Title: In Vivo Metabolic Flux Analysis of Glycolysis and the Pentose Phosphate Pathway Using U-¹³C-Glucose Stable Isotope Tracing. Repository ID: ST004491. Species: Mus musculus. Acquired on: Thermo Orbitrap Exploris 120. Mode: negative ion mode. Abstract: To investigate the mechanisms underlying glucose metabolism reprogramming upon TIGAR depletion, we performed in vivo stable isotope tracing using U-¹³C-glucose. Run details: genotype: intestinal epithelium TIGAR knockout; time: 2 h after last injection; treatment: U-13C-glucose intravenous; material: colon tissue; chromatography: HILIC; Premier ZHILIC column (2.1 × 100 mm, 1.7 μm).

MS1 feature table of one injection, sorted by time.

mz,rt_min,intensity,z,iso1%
196.0544,4.62,4.2e5,-,-
287.9943,4.62,3.6e5,-,-
112.0517,4.62,1.7e6,-,-
75.0087,4.62,8.5e5,-,-
655.2239,4.62,5.4e5,1,24
492.0787,4.62,4.7e5,-,-
277.1404,4.62,4.6e5,1,17
374.0313,4.62,3.0e5,-,-
197.0221,4.62,2.4e5,-,-
113.0357,4.63,9.8e5,-,-
87.0087,4.63,9.7e5,-,-
299.1016,4.63,6.4e5,1,11
458.1284,4.63,3.4e5,1,20
197.0577,4.63,2.9e5,-,-
887.2400,4.63,2.8e5,1,56
120.0316,4.63,2.5e5,-,-
265.0331,4.63,2.4e5,-,-
147.0299,4.63,2.1e6,-,-
191.0197,4.63,1.3e6,-,-
168.0431,4.63,1.0e6,-,-
171.0064,4.63,9.2e5,-,-
104.0353,4.63,7.7e5,-,-
428.1091,4.63,6.6e5,-,-
243.0769,4.63,5.6e5,-,-
912.3265,4.63,4.7e5,1,35
630.1370,4.63,4.5e5,-,-
359.0185,4.63,3.6e5,-,-
292.0722,4.63,2.7e5,-,-
346.1272,4.63,2.5e5,-,-
118.0510,4.63,2.5e5,-,-
141.0170,4.64,2.1e6,-,-
195.0510,4.64,1.7e6,-,-
129.0194,4.64,1.2e6,-,-
78.9590,4.64,8.6e5,-,-
245.0900,4.64,8.1e5,-,-
257.0431,4.64,6.4e5,-,-
203.0866,4.64,6.1e5,-,-
433.0552,4.64,5.2e5,-,-
319.1269,4.64,3.1e5,-,-
78.9582,4.64,3.1e5,-,-
317.1142,4.64,2.4e5,-,-
202.0788,4.64,1.3e6,1,16
113.0357,4.64,1.2e6,1,9
152.9958,4.64,8.5e5,-,-
305.1355,4.64,7.6e5,1,18
201.0711,4.64,6.0e5,1,15
88.0404,4.64,4.9e5,-,-
832.3014,4.64,4.0e5,-,-
133.0143,4.65,4.0e5,-,-
770.3011,4.65,3.9e5,1,40
102.0561,4.65,2.5e5,-,-
173.0931,4.65,2.4e5,-,-
388.1490,4.65,1.3e6,1,26
187.1088,4.65,6.6e5,-,-
114.0197,4.65,5.2e5,-,-
228.0642,4.65,4.1e5,-,-
246.9870,4.65,2.8e5,-,-
307.0671,4.65,1.0e6,-,-
272.0864,4.65,4.8e5,1,20
99.0087,4.65,4.4e5,-,-
74.0247,4.66,2.3e6,1,4
242.0893,4.66,4.6e5,-,-
141.0170,4.66,2.0e6,-,-
258.0707,4.66,1.2e6,1,13
87.0087,4.66,9.8e5,-,-
105.0386,4.66,5.7e5,-,-
72.0091,4.66,2.4e5,-,-
265.9954,4.67,4.8e5,1,17
186.0384,4.68,3.4e5,-,-
99.0088,4.68,4.4e5,-,-
105.0387,4.68,3.8e5,-,-
194.9058,4.68,3.7e5,-,-
446.1516,4.68,2.7e5,1,19
220.9740,4.69,3.6e5,1,12
129.0194,4.69,1.4e6,-,-
196.9295,4.69,2.4e5,-,-
136.8917,4.70,3.2e5,-,-
117.9287,4.70,9.2e5,-,-
134.8947,4.70,8.7e5,-,-
99.0087,4.71,4.9e5,-,-
195.9058,4.71,4.3e5,1,14
158.9391,4.72,2.3e6,-,-
203.0230,4.72,5.9e5,-,-
114.9341,4.72,5.5e5,-,-
114.9493,4.72,3.7e5,-,-
159.9392,4.72,3.0e5,-,-
85.0295,4.72,1.0e6,-,-
170.0458,4.72,6.0e5,-,-
117.9287,4.73,1.5e6,-,-
71.0138,4.73,1.5e6,-,-
177.0404,4.73,2.9e5,-,-
83.0138,4.73,1.2e6,-,-
341.0296,4.73,1.1e6,1,10
125.0244,4.73,4.8e5,-,-
377.0856,4.73,4.4e5,-,-
111.0088,4.74,2.5e6,-,-
124.0074,4.74,1.4e6,-,-
119.0350,4.74,1.3e6,-,-
96.9696,4.74,8.0e5,-,-
159.0298,4.74,1.4e6,-,-
141.0184,4.74,1.3e6,-,-
313.1156,4.74,2.1e6,-,-
195.0510,4.74,1.2e6,-,-
120.0383,4.74,4.9e5,-,-
221.0860,4.74,4.7e5,-,-
526.1079,4.74,2.8e5,-,-
199.0013,4.74,2.6e5,-,-
119.0350,4.75,2.3e6,-,-
175.0249,4.75,1.5e6,-,-
220.0827,4.75,1.3e6,-,-
90.0188,4.75,1.3e6,-,-
483.9996,4.75,1.0e6,-,-
113.0357,4.75,7.3e5,-,-
171.0492,4.75,6.9e5,-,-
327.0868,4.75,5.8e5,-,-
293.0983,4.75,5.6e5,-,-
113.0244,4.75,5.4e5,-,-
317.1289,4.75,5.2e5,-,-
173.0559,4.75,2.9e5,-,-
294.1017,4.75,2.9e5,-,-
276.9869,4.75,2.8e5,-,-
74.0247,4.75,2.5e6,-,-
131.0462,4.75,1.7e6,-,-
265.1479,4.75,1.5e6,-,-
486.9990,4.75,1.5e6,1,13
178.0721,4.75,1.3e6,-,-
232.0939,4.75,9.5e5,-,-
217.0030,4.75,8.4e5,-,-
172.0526,4.75,7.6e5,-,-
184.0728,4.75,6.4e5,-,-
98.0611,4.75,4.8e5,-,-
160.0615,4.75,4.5e5,-,-
284.0987,4.75,4.1e5,-,-
279.9852,4.75,3.5e5,-,-
149.0366,4.75,3.1e5,-,-
114.0197,4.75,3.0e5,-,-
199.1088,4.75,3.0e5,-,-
261.0466,4.75,2.9e5,-,-
296.9926,4.75,2.7e5,-,-
351.9144,4.75,2.7e5,-,-
322.9455,4.75,2.6e5,-,-
317.9768,4.75,2.5e5,-,-
130.9986,4.75,2.4e5,-,-
141.0193,4.76,2.5e6,1,8
145.0619,4.76,1.3e6,-,-
185.0762,4.76,1.2e6,-,-
237.0915,4.76,1.2e6,-,-
481.0004,4.76,9.0e5,-,-
484.9980,4.76,7.4e5,-,-
486.0000,4.76,6.8e5,-,-
222.0619,4.76,5.1e5,-,-
235.9789,4.76,4.4e5,-,-
472.9546,4.76,4.4e5,-,-
321.9468,4.76,3.5e5,-,-
145.0143,4.76,3.4e5,-,-
283.0287,4.76,3.1e5,-,-
221.0123,4.76,3.0e5,-,-
143.0350,4.76,2.9e5,-,-
376.9874,4.76,2.9e5,-,-
547.1685,4.76,2.4e5,-,-
437.0086,4.76,2.4e5,-,-
203.0866,4.76,2.4e6,-,-
359.1195,4.76,1.7e6,1,15
182.0662,4.76,1.3e6,-,-
97.0295,4.76,1.1e6,-,-
294.9970,4.76,6.3e5,-,-
173.0933,4.76,5.7e5,-,-
183.0695,4.76,5.7e5,-,-
118.0510,4.76,5.4e5,-,-
279.9810,4.76,4.9e5,-,-
173.0091,4.76,4.9e5,-,-
88.0404,4.76,4.6e5,-,-
81.0346,4.76,3.4e5,-,-
377.9977,4.76,3.3e5,-,-
209.0303,4.76,3.1e5,-,-
225.0616,4.76,3.1e5,-,-
127.0513,4.76,2.9e5,-,-
95.0138,4.76,2.9e5,-,-
234.0255,4.76,2.5e5,-,-
75.0088,4.77,2.4e6,-,-
367.1053,4.77,1.9e6,1,14
201.0710,4.77,1.4e6,-,-
73.0295,4.77,1.1e6,-,-
114.9341,4.77,1.1e6,-,-
244.1303,4.77,8.6e5,-,-
298.0238,4.77,8.2e5,-,-
217.1193,4.77,7.1e5,-,-
489.0012,4.77,6.0e5,-,-
103.0037,4.77,5.8e5,-,-
115.0037,4.77,5.1e5,-,-
152.9958,4.77,5.0e5,-,-
366.1088,4.77,4.9e5,-,-
72.9931,4.77,4.9e5,-,-
482.9986,4.77,4.8e5,-,-
339.1998,4.77,4.7e5,-,-
412.9334,4.77,4.6e5,-,-
438.0065,4.77,4.6e5,-,-
293.1796,4.77,3.9e5,-,-
325.1845,4.77,3.3e5,-,-
471.9566,4.77,3.0e5,-,-
